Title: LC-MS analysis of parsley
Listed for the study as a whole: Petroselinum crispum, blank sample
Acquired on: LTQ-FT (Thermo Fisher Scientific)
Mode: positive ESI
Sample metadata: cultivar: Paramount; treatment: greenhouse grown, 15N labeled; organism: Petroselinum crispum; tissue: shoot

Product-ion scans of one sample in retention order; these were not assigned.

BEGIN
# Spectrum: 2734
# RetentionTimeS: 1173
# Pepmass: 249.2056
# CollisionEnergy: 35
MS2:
(87.0569 | 2)
(100.9947 | 5)
(114.9522 | 26)
(116.9827 | 11)
(132.9871 | 2)
(135.1363 | 1)
(144.1035 | 2)
(149.1424 | 3)
(150.9754 | 2)
(159.0182 | 1)
(160.9609 | 1)
(163.1547 | 1)
(172.9489 | 100)
(174.9232 | 5)
(176.9717 | 1)
(179.0129 | 1)
(185.1812 | 2)
(186.8274 | 1)
(193.0641 | 3)
(203.1048 | 4)
(205.0193 | 5)
(213.1027 | 2)
(221.0616 | 4)
(231.0719 | 37)
END

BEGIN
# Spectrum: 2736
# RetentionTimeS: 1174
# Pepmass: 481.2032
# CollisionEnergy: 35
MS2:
(136.9902 | 2)
(146.9775 | 4)
(165.0459 | 17)
(183.0424 | 100)
(463.1317 | 2)
END

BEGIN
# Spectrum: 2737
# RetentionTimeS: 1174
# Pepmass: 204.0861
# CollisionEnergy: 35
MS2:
(59.9516 | 74)
(67.9023 | 2)
(82.9754 | 2)
(83.9047 | 4)
(84.9140 | 17)
(96.0018 | 15)
(96.9811 | 6)
(99.0250 | 3)
(103.9727 | 1)
(109.1067 | 1)
(110.0137 | 3)
(113.9747 | 57)
(117.1454 | 2)
(118.9123 | 2)
(125.9931 | 58)
(126.9737 | 8)
(133.0610 | 2)
(138.0470 | 23)
(144.0104 | 17)
(144.9999 | 71)
(146.8406 | 1)
(148.0575 | 1)
(149.9974 | 6)
(156.1062 | 27)
(159.9432 | 2)
(162.2063 | 10)
(163.0372 | 28)
(168.0564 | 100)
(169.1124 | 1)
(174.0881 | 2)
(176.1096 | 4)
(180.9649 | 6)
(183.1282 | 1)
(186.0037 | 58)
(186.9884 | 28)
(195.1463 | 2)
END

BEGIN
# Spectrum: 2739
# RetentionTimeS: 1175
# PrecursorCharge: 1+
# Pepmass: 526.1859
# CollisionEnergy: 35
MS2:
(165.0061 | 18)
(166.0385 | 20)
(182.9687 | 99)
(184.1042 | 100)
(280.1091 | 4)
(343.0306 | 4)
(344.0862 | 4)
(344.9562 | 10)
(346.1921 | 14)
(347.9916 | 8)
(349.3055 | 7)
(350.0442 | 11)
(350.9960 | 4)
(351.7974 | 4)
(362.8506 | 3)
(365.1894 | 10)
(384.1815 | 3)
(392.3982 | 7)
(404.2604 | 5)
(427.2170 | 2)
(481.0582 | 5)
(508.3539 | 7)
(509.4041 | 8)
END

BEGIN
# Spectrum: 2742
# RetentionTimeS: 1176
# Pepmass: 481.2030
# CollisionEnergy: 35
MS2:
(137.0543 | 5)
(146.9934 | 4)
(164.9785 | 20)
(183.0391 | 100)
(463.2123 | 2)
END

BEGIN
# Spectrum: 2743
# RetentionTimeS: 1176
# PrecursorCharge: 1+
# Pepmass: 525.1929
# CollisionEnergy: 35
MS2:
(151.1764 | 3)
(162.9674 | 2)
(164.9031 | 23)
(166.0482 | 20)
(183.1269 | 100)
(184.0724 | 66)
(191.1531 | 4)
(330.1172 | 2)
(337.4090 | 5)
(349.0630 | 13)
(349.9044 | 3)
(351.9562 | 4)
(378.0484 | 2)
(381.0995 | 2)
(396.2497 | 4)
(412.0422 | 6)
(507.4449 | 3)
END

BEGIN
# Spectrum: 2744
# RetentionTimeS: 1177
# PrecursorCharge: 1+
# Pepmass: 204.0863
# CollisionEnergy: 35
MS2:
(59.9674 | 88)
(82.9281 | 5)
(83.8999 | 8)
(84.9745 | 18)
(96.9275 | 7)
(98.8897 | 1)
(107.9563 | 3)
(109.0441 | 2)
(109.9292 | 2)
(113.9741 | 74)
(116.0774 | 1)
(118.9526 | 1)
(125.9810 | 53)
(127.0348 | 7)
(133.0773 | 1)
(138.0392 | 30)
(144.0028 | 25)
(145.0378 | 84)
(147.0185 | 8)
(148.1626 | 4)
(149.8875 | 8)
(155.9901 | 30)
(158.1001 | 5)
(158.9664 | 1)
(159.9394 | 3)
(162.2123 | 9)
(162.9609 | 36)
(168.0432 | 100)
(176.0744 | 2)
(180.8929 | 5)
(183.1196 | 2)
(186.1241 | 83)
(187.1304 | 32)
(189.0574 | 1)
END

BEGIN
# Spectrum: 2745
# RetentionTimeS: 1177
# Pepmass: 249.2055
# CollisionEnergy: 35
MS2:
(87.0039 | 2)
(100.8809 | 7)
(115.0270 | 22)
(116.9789 | 11)
(122.9290 | 1)
(158.9277 | 1)
(173.0256 | 100)
(176.9062 | 4)
(187.0330 | 2)
(193.2362 | 3)
(203.0668 | 6)
(205.0770 | 3)
(207.2038 | 1)
(221.0676 | 3)
(223.0820 | 1)
(231.0435 | 39)
END

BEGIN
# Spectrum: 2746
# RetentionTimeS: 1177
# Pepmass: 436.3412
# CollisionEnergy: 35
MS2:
(203.9065 | 1)
(279.1777 | 4)
(288.0408 | 3)
(290.0003 | 2)
(329.1019 | 3)
(334.9805 | 1)
(337.3395 | 2)
(366.3876 | 2)
(376.8708 | 5)
(390.9973 | 100)
(391.9262 | 3)
(417.8435 | 4)
END

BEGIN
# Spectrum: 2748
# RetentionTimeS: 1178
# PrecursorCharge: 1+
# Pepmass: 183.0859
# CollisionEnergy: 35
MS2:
(68.9950 | 1)
(129.0376 | 3)
(137.0318 | 18)
(142.0127 | 4)
(147.0150 | 17)
(164.9812 | 100)
END

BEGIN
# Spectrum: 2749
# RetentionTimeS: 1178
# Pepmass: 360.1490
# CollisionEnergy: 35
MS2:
(101.9962 | 1)
(107.0880 | 1)
(117.1574 | 2)
(149.0704 | 2)
(163.0760 | 2)
(168.8553 | 2)
(217.0080 | 2)
(226.0846 | 1)
(229.9091 | 2)
(242.0216 | 2)
(259.0932 | 6)
(276.7589 | 7)
(299.3084 | 5)
(301.3332 | 3)
(307.2747 | 6)
(312.2701 | 2)
(314.2457 | 3)
(315.3863 | 4)
(316.0518 | 2)
(318.8035 | 3)
(324.7423 | 93)
(330.2763 | 2)
(331.3486 | 2)
(341.3520 | 100)
END

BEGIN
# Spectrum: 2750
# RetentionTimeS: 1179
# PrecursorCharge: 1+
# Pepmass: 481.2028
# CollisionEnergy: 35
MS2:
(137.1063 | 4)
(146.9122 | 4)
(164.9891 | 16)
(183.0945 | 100)
(319.1977 | 2)
(421.9238 | 2)
END

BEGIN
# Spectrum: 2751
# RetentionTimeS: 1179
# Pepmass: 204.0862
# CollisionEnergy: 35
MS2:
(59.9359 | 74)
(67.9932 | 2)
(82.9699 | 4)
(84.9691 | 24)
(95.8743 | 19)
(96.9739 | 7)
(98.0076 | 2)
(98.9123 | 3)
(109.8672 | 2)
(113.9935 | 65)
(115.1112 | 3)
(125.9379 | 47)
(126.9542 | 7)
(133.0145 | 3)
(138.0338 | 22)
(143.9840 | 23)
(144.9494 | 67)
(148.0844 | 1)
(150.0771 | 4)
(156.0477 | 27)
(160.0806 | 2)
(161.1057 | 1)
(162.9997 | 23)
(168.0640 | 100)
(169.0275 | 1)
(173.9886 | 1)
(175.9249 | 5)
(181.0428 | 9)
(185.9991 | 73)
(187.0368 | 28)
END

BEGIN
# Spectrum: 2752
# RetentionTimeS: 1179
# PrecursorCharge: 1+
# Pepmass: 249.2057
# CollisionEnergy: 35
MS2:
(96.9262 | 1)
(100.9423 | 8)
(114.8755 | 37)
(116.9214 | 13)
(131.0928 | 1)
(133.0152 | 2)
(159.0416 | 2)
(173.0187 | 100)
(174.7875 | 9)
(177.1517 | 2)
(185.0739 | 1)
(189.1598 | 2)
(193.0704 | 3)
(203.0516 | 4)
(205.1474 | 1)
(207.1348 | 3)
(213.0966 | 2)
(221.1875 | 2)
(231.1276 | 31)
END

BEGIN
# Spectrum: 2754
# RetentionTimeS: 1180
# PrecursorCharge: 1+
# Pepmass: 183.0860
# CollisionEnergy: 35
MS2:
(68.9521 | 1)
(110.9915 | 1)
(128.9946 | 3)
(137.0075 | 18)
(141.9855 | 3)
(146.9825 | 17)
(164.9377 | 100)
END

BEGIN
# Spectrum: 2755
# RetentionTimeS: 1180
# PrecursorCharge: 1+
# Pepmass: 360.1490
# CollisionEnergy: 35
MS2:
(105.8628 | 1)
(126.9560 | 2)
(145.0106 | 2)
(162.8809 | 3)
(177.9875 | 2)
(179.9291 | 5)
(180.8224 | 2)
(184.1824 | 1)
(198.2188 | 2)
(202.9320 | 2)
(223.1886 | 1)
(229.2693 | 3)
(237.2226 | 2)
(257.7663 | 1)
(258.8041 | 1)
(274.1544 | 2)
(287.8521 | 1)
(288.9598 | 8)
(298.7792 | 5)
(299.6887 | 4)
(306.8226 | 9)
(313.6628 | 9)
(315.3763 | 4)
(316.0212 | 3)
(318.2487 | 1)
(324.3808 | 23)
(325.0553 | 59)
(341.4088 | 100)
(342.1699 | 15)
(342.7916 | 25)
END

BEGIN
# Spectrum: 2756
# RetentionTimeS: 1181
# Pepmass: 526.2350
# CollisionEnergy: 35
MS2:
(165.2022 | 23)
(166.0460 | 15)
(181.9483 | 3)
(182.9531 | 100)
(184.0521 | 87)
(300.1377 | 3)
(332.9619 | 2)
(343.0225 | 3)
(345.8232 | 6)
(363.8740 | 4)
(371.0107 | 4)
(391.9552 | 5)
(395.3136 | 16)
(425.9532 | 3)
(437.9234 | 14)
(461.8227 | 6)
(467.1833 | 8)
(508.7498 | 7)
(509.4610 | 7)
END

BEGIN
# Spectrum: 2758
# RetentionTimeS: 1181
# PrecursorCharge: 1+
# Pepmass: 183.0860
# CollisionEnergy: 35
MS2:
(137.0214 | 3)
(138.0228 | 22)
(142.9613 | 1)
(148.0146 | 2)
(166.0101 | 100)
END

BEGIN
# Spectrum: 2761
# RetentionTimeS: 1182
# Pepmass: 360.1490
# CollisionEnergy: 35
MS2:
(107.1185 | 2)
(127.0327 | 2)
(144.8998 | 2)
(162.8826 | 2)
(197.0438 | 1)
(198.1910 | 3)
(237.1005 | 4)
(239.2187 | 2)
(250.1747 | 2)
(251.8838 | 3)
(254.7263 | 2)
(259.8261 | 2)
(288.9534 | 6)
(297.0557 | 1)
(300.0751 | 3)
(306.8515 | 6)
(315.2681 | 3)
(324.1504 | 20)
(324.9013 | 56)
(341.3763 | 100)
END

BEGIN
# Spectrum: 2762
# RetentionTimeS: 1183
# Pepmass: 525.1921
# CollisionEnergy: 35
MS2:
(165.0332 | 17)
(183.1109 | 100)
(296.3379 | 1)
(395.1411 | 2)
(426.9431 | 1)
(507.1071 | 4)
END

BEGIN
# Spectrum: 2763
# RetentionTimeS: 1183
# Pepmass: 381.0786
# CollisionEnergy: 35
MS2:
(125.9307 | 4)
(130.9983 | 6)
(160.8511 | 10)
(163.0965 | 5)
(199.0004 | 3)
(200.9047 | 38)
(215.1623 | 3)
(218.2153 | 2)
(219.0703 | 37)
(232.8571 | 3)
(235.0209 | 8)
(236.9586 | 4)
(249.0125 | 4)
(259.0012 | 7)
(260.9636 | 6)
(265.1686 | 2)
(267.0036 | 6)
(275.2715 | 4)
(277.0639 | 6)
(293.1984 | 5)
(297.1954 | 7)
(307.0530 | 4)
(319.0467 | 62)
(320.9471 | 15)
(325.0201 | 3)
(335.1412 | 6)
(337.1198 | 10)
(343.3640 | 3)
(345.1844 | 45)
(350.2703 | 3)
(351.2425 | 6)
(353.0080 | 12)
(362.2414 | 5)
(363.0020 | 100)
(365.3373 | 3)
END

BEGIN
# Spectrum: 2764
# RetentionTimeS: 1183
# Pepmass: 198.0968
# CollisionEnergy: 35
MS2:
(57.9859 | 3)
(66.9352 | 10)
(68.9861 | 54)
(70.9842 | 7)
(72.0446 | 16)
(72.9863 | 3)
(79.0276 | 27)
(80.9240 | 46)
(83.0162 | 87)
(86.0209 | 19)
(91.0331 | 4)
(92.9836 | 57)
(95.0556 | 57)
(97.0294 | 100)
(99.9755 | 39)
(104.9901 | 11)
(106.9077 | 71)
(108.9761 | 9)
(110.0024 | 9)
(111.0333 | 43)
(114.0595 | 38)
(119.0245 | 5)
(121.0188 | 61)
(123.0505 | 5)
(124.1206 | 13)
(125.0950 | 16)
(128.1224 | 34)
(135.0899 | 12)
(138.1556 | 10)
(139.1534 | 9)
(142.1608 | 10)
(152.0888 | 6)
(162.9515 | 26)
(170.0235 | 10)
(179.9507 | 75)
(181.1346 | 6)
END

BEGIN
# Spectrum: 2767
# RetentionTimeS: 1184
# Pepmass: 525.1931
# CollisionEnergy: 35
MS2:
(165.0950 | 16)
(183.0024 | 100)
(324.9374 | 2)
(349.1216 | 3)
(362.9995 | 3)
(439.2512 | 2)
(506.7184 | 1)
END

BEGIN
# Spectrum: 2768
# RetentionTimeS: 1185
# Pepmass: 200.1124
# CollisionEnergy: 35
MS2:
(66.8891 | 2)
(82.0889 | 2)
(82.9651 | 4)
(83.9530 | 7)
(87.9498 | 3)
(93.0023 | 2)
(95.1289 | 2)
(96.9939 | 3)
(98.0165 | 3)
(107.1081 | 3)
(108.0455 | 2)
(110.9558 | 2)
(112.1328 | 3)
(113.9652 | 2)
(125.9307 | 4)
(139.9914 | 1)
(141.0491 | 1)
(154.0472 | 2)
(156.1796 | 3)
(158.0158 | 2)
(158.9225 | 18)
(164.0612 | 8)
(170.9214 | 1)
(182.0233 | 42)
(183.0265 | 100)
(184.1496 | 1)
(191.1854 | 1)
END

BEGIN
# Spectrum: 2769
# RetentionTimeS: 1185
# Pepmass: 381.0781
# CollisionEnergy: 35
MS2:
(130.9195 | 2)
(144.9373 | 2)
(150.9892 | 2)
(164.9140 | 2)
(183.0975 | 5)
(185.2328 | 3)
(194.7856 | 3)
(200.9037 | 37)
(218.9767 | 10)
(246.9842 | 3)
(249.0627 | 5)
(258.8645 | 6)
(275.0196 | 9)
(277.3461 | 4)
(289.3527 | 5)
(290.8951 | 11)
(293.0813 | 2)
(295.0450 | 2)
(301.1554 | 6)
(303.0353 | 2)
(306.9576 | 5)
(318.9608 | 15)
(334.8605 | 17)
(337.0576 | 23)
(339.3992 | 3)
(345.2008 | 11)
(353.8484 | 3)
(357.3786 | 7)
(363.0182 | 100)
(363.6881 | 2)
END

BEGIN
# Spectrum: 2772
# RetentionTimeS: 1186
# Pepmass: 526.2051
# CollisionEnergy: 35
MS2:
(165.0133 | 4)
(166.0134 | 13)
(182.9916 | 100)
(184.0474 | 92)
(336.9523 | 3)
(352.1555 | 5)
(396.1067 | 12)
(428.2416 | 2)
(455.4764 | 4)
(480.0677 | 10)
(501.4054 | 5)
(508.3559 | 3)
(509.2385 | 6)
END

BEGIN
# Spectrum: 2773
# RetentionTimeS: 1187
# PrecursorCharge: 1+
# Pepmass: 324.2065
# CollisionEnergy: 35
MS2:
(212.1373 | 2)
(268.1162 | 100)
(279.0097 | 2)
END

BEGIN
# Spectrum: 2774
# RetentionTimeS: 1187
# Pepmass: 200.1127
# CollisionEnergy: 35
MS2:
(68.0265 | 1)
(70.9473 | 2)
(81.0148 | 3)
(83.9977 | 5)
(86.0350 | 1)
(93.0467 | 5)
(95.0478 | 4)
(96.0762 | 2)
(96.9874 | 4)
(98.0059 | 4)
(100.0250 | 2)
(104.8685 | 2)
(109.1494 | 2)
(110.0050 | 1)
(111.0773 | 1)
(111.9378 | 5)
(115.0510 | 2)
(122.0474 | 2)
(125.0347 | 1)
(128.0017 | 2)
(128.9965 | 2)
(130.0166 | 3)
(138.9717 | 1)
(154.0617 | 11)
(156.0423 | 2)
(158.9636 | 36)
(163.8572 | 1)
(165.0612 | 2)
(168.9961 | 1)
(170.0944 | 2)
(172.1167 | 8)
(180.0672 | 1)
(182.0525 | 47)
(183.1120 | 100)
(191.0187 | 3)
END

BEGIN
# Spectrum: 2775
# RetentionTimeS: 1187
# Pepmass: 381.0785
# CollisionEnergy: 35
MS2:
(131.0417 | 30)
(200.9305 | 20)
(218.9372 | 35)
(229.2505 | 3)
(233.2734 | 11)
(255.2542 | 7)
(257.0847 | 5)
(264.8050 | 4)
(275.2112 | 5)
(276.9380 | 3)
(283.1290 | 8)
(290.9476 | 54)
(301.2501 | 6)
(305.1639 | 18)
(307.1641 | 13)
(308.2767 | 7)
(310.1658 | 9)
(317.1071 | 5)
(319.0373 | 37)
(324.8840 | 5)
(335.0032 | 27)
(336.0034 | 6)
(337.1511 | 26)
(339.8020 | 3)
(344.7645 | 13)
(349.2978 | 6)
(351.1931 | 9)
(363.0215 | 100)
(365.4517 | 6)
END

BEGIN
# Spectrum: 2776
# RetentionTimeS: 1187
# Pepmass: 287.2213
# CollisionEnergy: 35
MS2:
(106.9493 | 1)
(111.0596 | 2)
(118.8797 | 1)
(123.0105 | 3)
(124.9722 | 100)
(134.9795 | 5)
(148.9537 | 2)
(153.0013 | 1)
(157.1316 | 3)
(161.2052 | 2)
(162.9251 | 2)
(174.8941 | 19)
(177.1142 | 5)
(186.8294 | 2)
(194.9358 | 1)
(197.0078 | 2)
(199.2194 | 5)
(202.0701 | 3)
(203.0771 | 12)
(205.0109 | 2)
(205.9906 | 1)
(211.0478 | 2)
(215.0031 | 2)
(216.9705 | 2)
(223.1952 | 5)
(224.9673 | 13)
(228.7424 | 2)
(234.8656 | 1)
(239.1558 | 1)
(241.1014 | 3)
(245.2122 | 2)
(245.9747 | 4)
(251.0422 | 4)
(252.1523 | 1)
(259.2847 | 3)
(269.3060 | 37)
END
